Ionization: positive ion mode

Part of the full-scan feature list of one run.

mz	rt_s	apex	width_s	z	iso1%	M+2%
616.577	1017	5.6e1	2	-	-	-
690.677	1017	5.5e1	4	-	-	-
600.554	1017	4.7e1	5	-	-	-
567.576	1017	3.9e1	6	-	-	-
710.699	1017	3.1e1	3	-	-	-
545.488	1017	2.4e1	6	-	-	-
438.400	1017	1.7e1	5	-	-	-
536.520	1018	5.1e1	14	-	-	-
526.531	1018	4.9e1	9	-	-	-
656.605	1018	3.7e1	4	-	-	-
574.539	1018	3.7e1	4	-	-	-
671.618	1018	3.0e1	7	-	-	-
717.713	1018	1.7e1	4	-	-	-
508.487	1018	4.0e1	5	-	-	-
694.720	1018	3.9e1	7	-	-	-
666.698	1018	3.8e1	6	-	-	-
522.509	1018	3.7e1	6	-	-	-
103.958	1018	2.7e1	18	-	-	-
573.504	1019	4.1e1	4	-	-	-
625.524	1019	2.3e1	3	-	-	-
776.651	1019	1.5e1	5	-	-	-
273.177	1019	2.1e1	5	-	-	-
674.653	1020	4.1e1	5	-	-	-
209.161	1020	3.5e1	4	-	-	-
312.188	1020	2.6e1	3	-	-	-
567.478	1020	1.8e1	5	-	-	-
254.250	1020	5.3e1	4	-	-	-
173.134	1020	3.5e1	3	-	-	-
339.146	1021	6.1e1	4	-	-	-
392.320	1021	5.7e1	3	-	-	-
211.174	1021	5.4e1	5	-	-	-
282.282	1021	5.0e1	3	-	-	-
431.336	1021	2.7e1	3	-	-	-
686.459	1021	2.7e1	4	-	-	-
526.437	1021	1.7e1	3	-	-	-
175.153	1021	4.8e1	6	-	-	-
212.205	1021	4.2e1	3	-	-	-
384.353	1021	3.3e1	4	-	-	-
640.587	1021	3.3e1	6	-	-	-
719.545	1021	2.0e1	8	-	-	-
685.445	1022	6.4e1	6	-	-	-
198.190	1022	4.5e1	5	-	-	-
701.691	1022	2.6e1	3	-	-	-
251.185	1022	4.5e1	4	-	-	-
643.595	1022	4.5e1	10	-	-	-
573.519	1022	2.9e1	4	-	-	-
679.689	1023	4.2e1	3	-	-	-
623.627	1023	6.7e1	5	-	-	-
522.502	1023	4.4e1	3	-	-	-
587.532	1023	4.3e1	9	-	-	-
429.307	1023	3.7e1	3	-	-	-
685.640	1023	3.6e1	6	-	-	-
707.725	1023	2.2e1	7	-	-	-
129.993	1023	1.7e1	3	-	-	-
182.193	1024	6.1e1	44	-	-	-
591.570	1024	6.0e1	9	-	-	-
670.632	1024	5.7e1	6	-	-	-
548.516	1024	5.6e1	10	-	-	-
600.538	1024	5.3e1	5	-	-	-
637.645	1024	5.2e1	26	-	-	-
661.652	1024	4.7e1	10	-	-	-
704.715	1024	4.7e1	5	-	-	-
641.577	1024	4.5e1	4	-	-	-
597.613	1024	4.2e1	3	-	-	-
613.546	1024	3.7e1	4	-	-	-
717.590	1024	2.2e1	6	-	-	-
413.281	1024	4.6e1	8	-	-	-
657.621	1024	4.3e1	5	-	-	-
545.478	1024	3.5e1	6	-	-	-
438.388	1024	2.9e1	6	-	-	-
380.344	1024	2.4e1	7	-	-	-
265.967	1024	2.2e1	4	-	-	-
538.533	1025	6.8e1	7	-	-	-
644.613	1025	6.0e1	8	-	-	-
631.603	1025	5.7e1	9	-	-	-
559.487	1025	4.0e1	5	-	-	-
571.498	1025	3.5e1	4	-	-	-
555.580	1025	3.0e1	8	-	-	-
518.479	1025	2.7e1	5	-	-	-
415.308	1025	2.7e1	5	-	-	-
436.383	1025	1.7e1	7	-	-	-
565.545	1025	6.8e1	5	-	-	-
659.626	1025	5.7e1	3	-	-	-
628.574	1025	5.5e1	5	-	-	-
547.494	1025	4.1e1	3	-	-	-
532.482	1025	3.8e1	8	-	-	-
712.673	1025	3.0e1	5	-	-	-
531.398	1025	2.4e1	4	-	-	-
424.380	1025	1.7e1	4	-	-	-
796.743	1025	1.4e1	3	-	-	-
616.587	1026	7.3e1	11	-	-	-
562.535	1026	7.1e1	4	-	-	-
496.479	1026	4.6e1	6	-	-	-
539.534	1026	4.4e1	16	-	-	-
508.486	1026	4.2e1	3	-	-	-
669.628	1026	4.1e1	5	-	-	-
612.626	1026	3.8e1	7	-	-	-
217.111	1026	3.8e1	5	-	-	-
655.587	1026	3.5e1	3	-	-	-
730.706	1026	3.3e1	5	-	-	-
506.472	1026	3.3e1	5	-	-	-
509.486	1026	2.7e1	5	-	-	-
526.438	1026	2.5e1	6	-	-	-
747.749	1026	1.9e1	4	-	-	-
602.566	1026	7.1e1	33	-	-	-
690.684	1026	6.1e1	6	-	-	-
524.520	1026	5.9e1	5	-	-	-
656.614	1026	5.7e1	10	-	-	-
575.529	1026	5.3e1	8	-	-	-
702.697	1026	5.0e1	11	-	-	-
600.546	1026	4.9e1	3	-	-	-
601.541	1026	4.7e1	7	-	-	-
534.497	1026	4.5e1	3	-	-	-
627.568	1026	4.2e1	5	-	-	-
671.634	1026	3.7e1	6	-	-	-
734.744	1026	3.3e1	4	-	-	-
313.242	1026	2.8e1	5	-	-	-
597.495	1026	2.1e1	6	-	-	-
505.456	1026	1.9e1	5	-	-	-
638.646	1027	7.4e1	8	-	-	-
619.591	1027	7.1e1	8	-	-	-
548.525	1027	6.8e1	12	-	-	-
581.581	1027	6.1e1	6	-	-	-
551.536	1027	5.7e1	10	-	-	-
560.524	1027	5.4e1	5	-	-	-
629.575	1027	5.1e1	13	-	-	-
601.549	1027	5.1e1	8	-	-	-
537.515	1027	4.6e1	16	-	-	-
673.643	1027	3.7e1	9	-	-	-
543.467	1027	3.0e1	12	-	-	-
484.487	1027	2.0e1	3	-	-	-
402.298	1027	1.6e1	6	-	-	-
568.587	1027	7.0e1	10	-	-	-
563.538	1027	5.6e1	6	-	-	-
535.506	1027	3.9e1	5	-	-	-
533.482	1027	3.5e1	6	-	-	-
497.489	1027	2.4e1	8	-	-	-
697.664	1027	2.4e1	3	-	-	-
498.505	1027	2.3e1	4	-	-	-
422.361	1027	2.3e1	3	-	-	-
454.415	1027	2.1e1	4	-	-	-
493.454	1027	1.8e1	7	-	-	-
614.548	1028	6.6e1	5	-	-	-
649.635	1028	6.0e1	5	-	-	-
716.699	1028	5.7e1	11	-	-	-
561.510	1028	5.0e1	10	-	-	-
529.449	1028	4.3e1	4	-	-	-
558.497	1028	4.2e1	5	-	-	-
635.629	1028	7.1e1	22	-	-	-
658.634	1028	6.5e1	6	-	-	-
522.504	1028	6.4e1	23	-	-	-
665.667	1028	5.7e1	10	-	-	-
577.549	1028	5.6e1	13	-	-	-
600.554	1028	5.2e1	5	-	-	-
526.543	1028	4.8e1	9	-	-	-
512.530	1028	3.2e1	5	-	-	-
541.565	1028	3.0e1	10	-	-	-
695.700	1028	2.4e1	4	-	-	-
647.621	1029	6.9e1	14	-	-	-
572.505	1029	5.3e1	7	-	-	-
546.506	1029	5.1e1	14	-	-	-
617.587	1029	5.0e1	4	-	-	-
597.612	1029	4.0e1	6	-	-	-
406.335	1029	4.0e1	7	-	-	-
671.613	1029	3.9e1	6	-	-	-
627.559	1029	3.8e1	3	-	-	-
464.397	1029	2.1e1	5	-	-	-
593.589	1029	6.4e1	6	-	-	-
535.490	1029	4.4e1	4	-	-	-
583.603	1029	4.2e1	7	-	-	-
102.130	1029	3.9e1	15	-	-	-
844.659	1029	3.2e1	4	-	-	-
545.487	1029	2.5e1	4	-	-	-
129.990	1029	2.5e1	25	-	-	-
158.966	1029	1.7e1	14	-	-	-
688.664	1030	6.3e1	5	-	-	-
482.447	1030	4.4e1	4	-	-	-
654.589	1030	4.1e1	7	-	-	-
525.519	1030	3.9e1	7	-	-	-
519.468	1030	3.2e1	6	-	-	-
570.470	1030	3.1e1	3	-	-	-
341.270	1030	1.9e1	5	-	-	-
681.484	1030	5.3e1	4	-	-	-
844.643	1030	4.2e1	3	-	-	-
516.463	1030	1.8e1	3	-	-	-
567.561	1031	5.3e1	4	-	-	-
587.527	1031	5.0e1	4	-	-	-
520.488	1031	3.8e1	18	-	-	-
521.489	1031	3.4e1	4	-	-	-
538.538	1032	7.0e1	10	-	-	-
701.424	1032	5.2e1	5	1	59	-
357.269	1032	4.8e1	12	-	-	-
575.533	1032	4.5e1	3	-	-	-
599.518	1032	4.0e1	3	-	-	-
691.711	1032	2.9e1	4	-	-	-
273.171	1032	2.4e1	10	-	-	-
603.564	1032	6.3e1	10	-	-	-
581.573	1032	5.9e1	6	-	-	-
579.574	1032	5.8e1	3	-	-	-
553.554	1032	5.3e1	8	-	-	-
